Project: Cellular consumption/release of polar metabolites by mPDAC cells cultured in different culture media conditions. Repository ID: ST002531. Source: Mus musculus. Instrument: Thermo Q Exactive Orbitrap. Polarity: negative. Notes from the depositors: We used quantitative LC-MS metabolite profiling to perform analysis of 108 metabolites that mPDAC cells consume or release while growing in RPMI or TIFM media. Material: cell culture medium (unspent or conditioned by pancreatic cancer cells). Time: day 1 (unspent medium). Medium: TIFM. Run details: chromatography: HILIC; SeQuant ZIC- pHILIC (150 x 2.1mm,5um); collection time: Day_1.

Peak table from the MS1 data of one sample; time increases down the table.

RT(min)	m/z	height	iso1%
12.50	107.935	2.2e4	-
12.50	115.922	1.9e4	-
12.52	227.080	2.1e5	-
12.52	88.989	2.0e5	-
12.52	285.124	6.5e4	-
12.52	312.902	3.8e4	-
12.52	306.069	3.2e4	-
12.52	192.913	2.9e4	-
12.52	162.962	2.8e4	-
12.52	212.981	2.7e4	-
12.52	287.956	2.1e4	-
12.54	76.971	2.1e5	-
12.54	262.955	1.4e5	-
12.54	292.894	8.9e4	-
12.54	264.962	5.3e4	-
12.54	340.934	4.4e4	-
12.54	236.955	2.4e4	-
12.54	290.959	2.3e4	-
12.56	310.905	2.6e5	-
12.56	252.886	1.6e5	-
12.56	270.105	1.6e5	-
12.56	235.956	1.5e5	-
12.56	352.113	1.2e5	-
12.56	370.872	8.0e4	33
12.56	90.995	7.1e4	-
12.56	200.988	6.7e4	-
12.56	311.904	6.5e4	-
12.56	210.974	4.9e4	-
12.56	332.862	4.4e4	-
12.56	484.883	4.3e4	-
12.56	189.042	3.9e4	-
12.56	228.934	3.4e4	-
12.56	366.930	3.1e4	-
12.56	335.905	3.0e4	-
12.56	456.087	2.9e4	-
12.58	288.952	8.6e4	-
12.58	255.086	6.5e4	-
12.58	247.059	5.5e4	-
12.58	298.916	3.6e4	-
12.58	313.934	3.6e4	-
